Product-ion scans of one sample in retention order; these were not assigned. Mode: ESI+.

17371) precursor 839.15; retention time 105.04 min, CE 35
BIG PEAKS [> 25 %]:
407.43, 805.57

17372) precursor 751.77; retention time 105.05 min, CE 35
BIG PEAKS [> 25 %]:
733.10
MID-SIZE PEAKS [5–25 %]:
393.89

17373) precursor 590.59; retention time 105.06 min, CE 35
BIG PEAKS [> 25 %]:
282.64, 382.92
MID-SIZE PEAKS [5–25 %]:
237.20, 394.06, 485.40

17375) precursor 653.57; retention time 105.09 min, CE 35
BIG PEAKS [> 25 %]:
336.47, 355.18, 369.57, 383.27, 387.06, 400.95
MID-SIZE PEAKS [5–25 %]:
290.76, 443.51, 481.05, 635.41

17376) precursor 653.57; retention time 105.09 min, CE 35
BIG PEAKS [> 25 %]:
188.87, 246.12, 259.41, 313.19, 356.37, 374.34, 384.09, 489.03, 565.52, 631.88

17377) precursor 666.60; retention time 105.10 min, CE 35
BIG PEAKS [> 25 %]:
388.53, 441.64, 497.46, 529.26, 563.29, 567.19, 582.68, 600.01, 601.28
MID-SIZE PEAKS [5–25 %]:
620.88

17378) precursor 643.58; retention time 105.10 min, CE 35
BIG PEAKS [> 25 %]:
233.32, 380.11, 413.27, 433.64, 507.20

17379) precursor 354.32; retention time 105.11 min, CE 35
BIG PEAKS [> 25 %]:
313.24, 331.05
SMALL PEAKS [≤ 5 %]:
295.36

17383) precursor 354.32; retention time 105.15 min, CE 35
BIG PEAKS [> 25 %]:
313.16, 331.08
MID-SIZE PEAKS [5–25 %]:
295.25
SMALL PEAKS [≤ 5 %]:
129.01

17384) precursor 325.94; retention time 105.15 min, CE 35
BIG PEAKS [> 25 %]:
269.24, 284.95
MID-SIZE PEAKS [5–25 %]:
268.20, 284.34, 302.81
SMALL PEAKS [≤ 5 %]:
234.68, 304.65, 307.10, 308.08, 325.92

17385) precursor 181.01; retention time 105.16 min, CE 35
BIG PEAKS [> 25 %]:
139.92

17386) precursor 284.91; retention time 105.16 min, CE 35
BIG PEAKS [> 25 %]:
243.84
SMALL PEAKS [≤ 5 %]:
261.58

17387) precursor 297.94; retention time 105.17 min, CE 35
BIG PEAKS [> 25 %]:
256.78
MID-SIZE PEAKS [5–25 %]:
227.26, 251.06, 251.68, 253.40, 274.59, 277.05, 280.16, 285.65, 289.20

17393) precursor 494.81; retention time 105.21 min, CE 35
BIG PEAKS [> 25 %]:
453.76
MID-SIZE PEAKS [5–25 %]:
471.57, 474.29
SMALL PEAKS [≤ 5 %]:
383.21, 451.91, 470.65, 473.22, 476.57

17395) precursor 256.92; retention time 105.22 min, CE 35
BIG PEAKS [> 25 %]:
215.81
MID-SIZE PEAKS [5–25 %]:
233.84

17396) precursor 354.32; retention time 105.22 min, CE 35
BIG PEAKS [> 25 %]:
313.02, 330.99
MID-SIZE PEAKS [5–25 %]:
333.60
SMALL PEAKS [≤ 5 %]:
295.18, 313.91, 330.31, 342.24, 345.17

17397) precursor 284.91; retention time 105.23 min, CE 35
BIG PEAKS [> 25 %]:
243.84
SMALL PEAKS [≤ 5 %]:
238.93, 240.90, 244.85, 256.65, 261.73, 263.79, 264.52, 266.75

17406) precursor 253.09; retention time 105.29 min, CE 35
BIG PEAKS [> 25 %]:
150.98, 211.89, 225.05, 234.86, 238.13, 253.03
MID-SIZE PEAKS [5–25 %]:
197.12, 209.04, 229.94, 243.48

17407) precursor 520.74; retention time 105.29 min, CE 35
BIG PEAKS [> 25 %]:
476.66, 479.80, 499.93, 506.70
MID-SIZE PEAKS [5–25 %]:
477.72, 491.74, 494.85, 497.24, 507.74, 511.23

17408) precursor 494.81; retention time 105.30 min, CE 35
BIG PEAKS [> 25 %]:
453.85, 466.61, 474.01, 476.70, 481.17
MID-SIZE PEAKS [5–25 %]:
450.52, 467.75, 472.53, 485.43, 494.54

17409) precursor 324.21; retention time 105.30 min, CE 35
BIG PEAKS [> 25 %]:
268.15
MID-SIZE PEAKS [5–25 %]:
233.91, 282.91, 287.97, 305.93
SMALL PEAKS [≤ 5 %]:
269.69, 303.91, 306.90, 314.69, 315.32

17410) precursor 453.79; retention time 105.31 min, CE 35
BIG PEAKS [> 25 %]:
363.92
MID-SIZE PEAKS [5–25 %]:
408.90, 435.59
SMALL PEAKS [≤ 5 %]:
379.87, 381.27, 429.89, 432.76, 433.87, 438.93, 444.42

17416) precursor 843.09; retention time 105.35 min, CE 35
BIG PEAKS [> 25 %]:
738.54, 752.68, 768.73, 798.35, 801.57, 805.64, 819.34, 822.16, 824.71, 825.43

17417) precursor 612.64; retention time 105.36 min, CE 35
BIG PEAKS [> 25 %]:
538.75, 589.09, 591.73, 598.98, 603.65, 612.89
MID-SIZE PEAKS [5–25 %]:
370.54, 553.96, 594.16, 600.92

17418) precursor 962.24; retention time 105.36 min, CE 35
BIG PEAKS [> 25 %]:
872.45, 878.68, 917.83, 939.05
MID-SIZE PEAKS [5–25 %]:
905.52, 919.77, 934.27, 943.42, 946.28, 948.69

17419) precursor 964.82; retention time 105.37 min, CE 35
BIG PEAKS [> 25 %]:
665.28, 771.35, 818.52, 890.61, 932.51, 942.27, 943.91
MID-SIZE PEAKS [5–25 %]:
863.71, 874.30, 928.29

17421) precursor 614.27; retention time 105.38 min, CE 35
BIG PEAKS [> 25 %]:
523.77, 569.91, 576.65, 593.45, 594.35, 595.69, 598.49, 599.49, 601.97, 606.72

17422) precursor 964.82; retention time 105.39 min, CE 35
BIG PEAKS [> 25 %]:
754.49, 864.23, 865.55, 875.52, 891.37, 920.55, 926.77, 928.07, 945.99, 948.81

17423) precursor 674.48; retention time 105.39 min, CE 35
BIG PEAKS [> 25 %]:
568.73, 599.56, 616.51, 630.00, 638.21, 645.23, 653.36, 655.75, 661.25, 674.53

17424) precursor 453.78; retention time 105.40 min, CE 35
BIG PEAKS [> 25 %]:
363.82, 408.86
MID-SIZE PEAKS [5–25 %]:
379.91
SMALL PEAKS [≤ 5 %]:
381.16, 433.41, 435.81, 444.76

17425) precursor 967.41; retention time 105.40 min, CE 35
BIG PEAKS [> 25 %]:
919.29, 930.36, 936.83, 941.91
MID-SIZE PEAKS [5–25 %]:
815.49, 866.24, 878.51, 898.94, 923.20, 924.51

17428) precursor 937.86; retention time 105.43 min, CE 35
BIG PEAKS [> 25 %]:
417.22, 435.14, 792.61, 909.87, 923.22
MID-SIZE PEAKS [5–25 %]:
764.03, 780.64, 847.36, 850.74, 900.53

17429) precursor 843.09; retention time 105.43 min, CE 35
BIG PEAKS [> 25 %]:
737.40, 752.62, 769.56, 786.90, 797.50, 821.88, 827.73, 830.04, 830.67, 843.21

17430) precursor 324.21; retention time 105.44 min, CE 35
BIG PEAKS [> 25 %]:
268.21
MID-SIZE PEAKS [5–25 %]:
233.95, 287.95, 305.88, 306.93, 315.11
SMALL PEAKS [≤ 5 %]:
212.01, 270.02, 296.91, 323.90

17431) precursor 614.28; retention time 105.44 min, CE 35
BIG PEAKS [> 25 %]:
523.64, 541.49, 567.81, 568.65, 569.48, 591.03, 593.29, 595.89, 596.72, 604.57

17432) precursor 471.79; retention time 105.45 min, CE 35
BIG PEAKS [> 25 %]:
413.65, 430.49, 442.19, 443.11, 445.56, 449.75, 453.47, 454.25, 462.29, 466.40

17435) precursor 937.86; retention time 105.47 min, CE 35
BIG PEAKS [> 25 %]:
669.80, 847.50, 878.26, 891.57, 894.16, 896.27, 910.59, 914.38, 919.16
MID-SIZE PEAKS [5–25 %]:
865.48

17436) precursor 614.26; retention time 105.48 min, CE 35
BIG PEAKS [> 25 %]:
532.32, 555.53, 567.67, 569.88, 578.26, 586.15, 594.01, 595.69, 596.48, 603.48

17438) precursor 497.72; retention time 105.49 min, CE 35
BIG PEAKS [> 25 %]:
425.32, 455.90, 479.64, 480.86, 484.35, 497.79
MID-SIZE PEAKS [5–25 %]:
407.75, 428.40, 454.44, 483.32

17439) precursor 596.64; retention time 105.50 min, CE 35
BIG PEAKS [> 25 %]:
506.68, 522.68, 578.69
MID-SIZE PEAKS [5–25 %]:
524.48, 540.31, 552.17, 569.49, 571.76, 585.20, 587.51

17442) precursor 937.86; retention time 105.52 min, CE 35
BIG PEAKS [> 25 %]:
416.89, 864.35, 893.12, 927.29
MID-SIZE PEAKS [5–25 %]:
811.57, 848.81, 894.32, 895.39, 908.60, 922.81

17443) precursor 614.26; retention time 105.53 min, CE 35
BIG PEAKS [> 25 %]:
523.85, 541.22, 553.74, 568.61, 570.78, 573.86, 577.20, 594.48, 595.72, 605.12

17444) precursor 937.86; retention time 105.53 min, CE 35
BIG PEAKS [> 25 %]:
417.34, 841.68, 850.02, 891.46, 895.45, 897.35
MID-SIZE PEAKS [5–25 %]:
373.46, 418.13, 794.01, 892.63

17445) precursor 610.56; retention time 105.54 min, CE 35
BIG PEAKS [> 25 %]:
520.73, 536.73, 566.60, 572.12, 588.39, 592.63, 601.38
MID-SIZE PEAKS [5–25 %]:
519.90, 590.55, 610.51

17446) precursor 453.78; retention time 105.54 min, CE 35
BIG PEAKS [> 25 %]:
363.87, 408.92
MID-SIZE PEAKS [5–25 %]:
379.78, 381.35, 435.80, 444.36, 453.57
SMALL PEAKS [≤ 5 %]:
410.25, 412.74, 435.06

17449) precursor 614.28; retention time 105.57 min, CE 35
BIG PEAKS [> 25 %]:
523.78, 589.44, 591.50, 595.79, 596.51, 601.06, 603.53, 605.28, 606.25, 608.09

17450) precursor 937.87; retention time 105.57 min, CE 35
BIG PEAKS [> 25 %]:
435.12, 840.00, 863.30, 893.42, 901.04, 916.50
MID-SIZE PEAKS [5–25 %]:
417.19, 659.34, 837.12, 861.07

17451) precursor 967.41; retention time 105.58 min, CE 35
BIG PEAKS [> 25 %]:
961.43
MID-SIZE PEAKS [5–25 %]:
691.67, 893.41, 897.37, 921.35, 924.48
SMALL PEAKS [≤ 5 %]:
877.38, 922.28, 925.44

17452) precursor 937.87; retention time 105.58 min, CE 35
BIG PEAKS [> 25 %]:
431.04, 433.32, 816.11, 848.60, 865.21, 881.52, 897.08, 900.79, 901.64, 924.35

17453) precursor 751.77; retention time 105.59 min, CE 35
BIG PEAKS [> 25 %]:
661.57, 677.64, 692.12, 705.93, 706.62, 710.73, 714.10, 730.61, 733.47, 738.20

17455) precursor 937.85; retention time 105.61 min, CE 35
BIG PEAKS [> 25 %]:
433.17, 435.26, 753.38, 836.02, 839.39, 847.47, 923.12
MID-SIZE PEAKS [5–25 %]:
449.25, 846.41, 870.58

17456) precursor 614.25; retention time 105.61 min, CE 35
BIG PEAKS [> 25 %]:
523.63, 555.54, 568.56, 583.02, 591.22, 593.26, 595.41, 596.61, 604.41, 605.27

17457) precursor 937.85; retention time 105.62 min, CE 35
BIG PEAKS [> 25 %]:
435.04, 749.47, 849.44, 855.58, 915.46
MID-SIZE PEAKS [5–25 %]:
609.30, 685.49, 810.33, 894.45, 919.93

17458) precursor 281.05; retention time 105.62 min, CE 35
BIG PEAKS [> 25 %]:
265.03
MID-SIZE PEAKS [5–25 %]:
248.91, 262.80, 266.08
SMALL PEAKS [≤ 5 %]:
218.92, 252.67, 272.24, 280.95

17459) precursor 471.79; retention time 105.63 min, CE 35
BIG PEAKS [> 25 %]:
213.06, 425.30, 427.84, 430.64, 440.23, 448.81, 452.93, 453.76, 459.01, 471.60

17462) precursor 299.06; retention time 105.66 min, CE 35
BIG PEAKS [> 25 %]:
254.99, 280.89, 283.72, 289.73, 299.14
MID-SIZE PEAKS [5–25 %]:
243.49, 259.30, 270.87, 281.87, 285.62

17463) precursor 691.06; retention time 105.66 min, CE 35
BIG PEAKS [> 25 %]:
480.36, 556.91, 617.36, 646.67, 647.49, 654.34, 664.86, 676.46, 682.64, 691.30

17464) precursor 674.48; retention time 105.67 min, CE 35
BIG PEAKS [> 25 %]:
604.90, 620.60, 630.36, 632.64, 635.69, 645.29, 648.49, 651.46, 653.63
MID-SIZE PEAKS [5–25 %]:
586.64

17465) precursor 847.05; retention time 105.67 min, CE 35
BIG PEAKS [> 25 %]:
757.58, 791.28, 817.91, 825.84, 829.10
MID-SIZE PEAKS [5–25 %]:
717.66, 791.92, 802.60, 810.75, 824.44

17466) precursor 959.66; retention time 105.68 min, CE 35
BIG PEAKS [> 25 %]:
795.63, 913.76, 950.20, 959.45
MID-SIZE PEAKS [5–25 %]:
740.63, 888.33, 899.58, 944.36

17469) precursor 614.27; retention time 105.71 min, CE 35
BIG PEAKS [> 25 %]:
523.59, 570.58, 577.85, 580.56, 586.43, 591.17, 593.32, 594.55, 595.80, 596.71

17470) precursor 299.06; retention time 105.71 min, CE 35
BIG PEAKS [> 25 %]:
280.90
MID-SIZE PEAKS [5–25 %]:
207.02, 239.01, 257.98, 270.89, 279.29, 281.63, 289.33, 290.27, 298.94

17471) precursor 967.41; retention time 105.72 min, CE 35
BIG PEAKS [> 25 %]:
867.43, 930.11, 945.02
MID-SIZE PEAKS [5–25 %]:
876.42, 949.28

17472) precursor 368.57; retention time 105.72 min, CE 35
BIG PEAKS [> 25 %]:
324.71, 326.94, 327.91, 349.89, 350.84, 353.81, 359.15, 360.11, 363.84, 368.17

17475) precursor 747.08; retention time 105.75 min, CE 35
BIG PEAKS [> 25 %]:
628.91, 657.64, 675.57, 676.44, 679.74, 702.47, 721.64, 729.45
MID-SIZE PEAKS [5–25 %]:
672.78, 719.68

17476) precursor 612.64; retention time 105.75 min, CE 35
BIG PEAKS [> 25 %]:
517.12, 522.92, 575.85, 594.69, 598.10
MID-SIZE PEAKS [5–25 %]:
545.23, 554.72, 564.61, 581.72, 589.40

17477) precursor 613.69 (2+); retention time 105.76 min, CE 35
BIG PEAKS [> 25 %]:
523.75, 539.73, 567.64, 568.91, 596.10, 606.72, 615.27
MID-SIZE PEAKS [5–25 %]:
569.58, 587.90, 613.51

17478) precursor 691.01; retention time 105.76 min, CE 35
BIG PEAKS [> 25 %]:
600.72, 630.72, 646.13, 659.60, 662.52, 672.96, 676.24
MID-SIZE PEAKS [5–25 %]:
564.30, 584.43, 649.43

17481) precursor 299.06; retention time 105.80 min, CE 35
BIG PEAKS [> 25 %]:
280.95, 290.41
MID-SIZE PEAKS [5–25 %]:
238.83, 254.00, 255.31, 257.88, 271.13, 276.93, 281.85, 289.62

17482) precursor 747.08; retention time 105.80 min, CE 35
BIG PEAKS [> 25 %]:
599.83, 656.69, 661.59, 667.60, 685.37, 701.75, 727.16, 728.73, 735.93, 747.27

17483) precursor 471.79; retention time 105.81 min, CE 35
BIG PEAKS [> 25 %]:
382.81, 407.13, 414.95, 443.99, 447.55, 453.86, 458.03, 458.69, 462.36, 463.29

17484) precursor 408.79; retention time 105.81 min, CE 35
BIG PEAKS [> 25 %]:
318.83
MID-SIZE PEAKS [5–25 %]:
364.28, 390.72
SMALL PEAKS [≤ 5 %]:
319.81, 350.82, 365.56, 389.34, 391.48, 399.46, 400.34

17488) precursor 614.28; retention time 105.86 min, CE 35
BIG PEAKS [> 25 %]:
523.58, 552.81, 567.88, 584.81, 594.55, 595.84, 596.72, 599.31, 603.15, 614.35

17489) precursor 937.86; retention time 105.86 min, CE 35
BIG PEAKS [> 25 %]:
418.18, 418.80, 433.46, 827.93, 863.72, 874.39, 909.64

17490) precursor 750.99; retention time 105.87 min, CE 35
BIG PEAKS [> 25 %]:
262.85, 677.63, 705.40, 706.49, 709.10, 713.67, 720.46, 731.73, 742.31
MID-SIZE PEAKS [5–25 %]:
661.57

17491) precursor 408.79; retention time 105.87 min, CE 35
BIG PEAKS [> 25 %]:
318.82
MID-SIZE PEAKS [5–25 %]:
364.01, 390.99
SMALL PEAKS [≤ 5 %]:
156.99, 319.86, 336.55, 346.95, 364.90, 369.92, 390.18

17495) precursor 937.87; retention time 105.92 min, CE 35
BIG PEAKS [> 25 %]:
417.42, 669.30, 865.18, 893.31, 901.02, 923.98
MID-SIZE PEAKS [5–25 %]:
431.36, 434.73, 674.80, 910.68

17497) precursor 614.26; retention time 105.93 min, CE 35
BIG PEAKS [> 25 %]:
481.02, 508.08, 541.58, 569.21, 569.82, 591.52, 593.20, 600.10, 605.14, 608.70

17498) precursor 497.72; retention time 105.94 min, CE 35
BIG PEAKS [> 25 %]:
189.83, 454.99, 479.28, 479.94, 483.19, 485.69, 488.16
MID-SIZE PEAKS [5–25 %]:
410.34, 436.62, 484.71

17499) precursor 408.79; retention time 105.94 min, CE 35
BIG PEAKS [> 25 %]:
318.84
MID-SIZE PEAKS [5–25 %]:
363.11, 364.97, 367.17, 390.73, 399.98
SMALL PEAKS [≤ 5 %]:
336.21, 364.08, 388.09, 399.19

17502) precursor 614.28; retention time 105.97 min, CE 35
BIG PEAKS [> 25 %]:
523.87, 539.69, 542.85, 547.41, 567.72, 569.79, 571.92, 595.69, 596.86
MID-SIZE PEAKS [5–25 %]:
556.79

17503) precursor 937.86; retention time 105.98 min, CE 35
BIG PEAKS [> 25 %]:
417.14, 430.99, 435.30, 637.76, 685.55, 699.66, 837.56, 863.24, 913.62, 930.06

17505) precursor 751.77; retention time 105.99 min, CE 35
BIG PEAKS [> 25 %]:
599.73, 653.06, 664.61, 677.68, 678.73, 680.82, 686.43, 692.58, 715.81, 738.09

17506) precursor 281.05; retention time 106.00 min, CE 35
BIG PEAKS [> 25 %]:
265.09
MID-SIZE PEAKS [5–25 %]:
248.98, 263.03, 266.12
SMALL PEAKS [≤ 5 %]:
219.00, 236.97, 254.16

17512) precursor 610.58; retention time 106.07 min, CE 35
BIG PEAKS [> 25 %]:
520.72, 536.69, 571.61, 573.27, 574.26, 592.47, 598.05, 601.41
MID-SIZE PEAKS [5–25 %]:
434.25, 610.37

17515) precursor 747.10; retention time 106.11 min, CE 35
BIG PEAKS [> 25 %]:
530.11, 644.19, 673.65, 703.82, 725.69, 731.45, 734.37, 740.40, 743.25, 747.28

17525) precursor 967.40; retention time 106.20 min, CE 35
BIG PEAKS [> 25 %]:
833.01, 951.63
MID-SIZE PEAKS [5–25 %]:
860.55

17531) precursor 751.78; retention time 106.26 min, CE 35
BIG PEAKS [> 25 %]:
678.87, 733.57

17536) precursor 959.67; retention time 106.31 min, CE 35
BIG PEAKS [> 25 %]:
839.28, 889.64, 944.34
MID-SIZE PEAKS [5–25 %]:
756.67, 816.84, 819.59

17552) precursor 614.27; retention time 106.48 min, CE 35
BIG PEAKS [> 25 %]:
523.63, 539.37, 552.46, 556.14, 558.09, 562.12, 577.08, 578.17, 596.67, 613.98

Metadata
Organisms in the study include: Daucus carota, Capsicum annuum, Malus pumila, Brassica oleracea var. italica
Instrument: LTQ-FT (Thermo Fisher Scientific)
Sample: tissue: flesh of fruit; organism: Vitis sp.; isolate: KDRI2022_SE62_KP007
Data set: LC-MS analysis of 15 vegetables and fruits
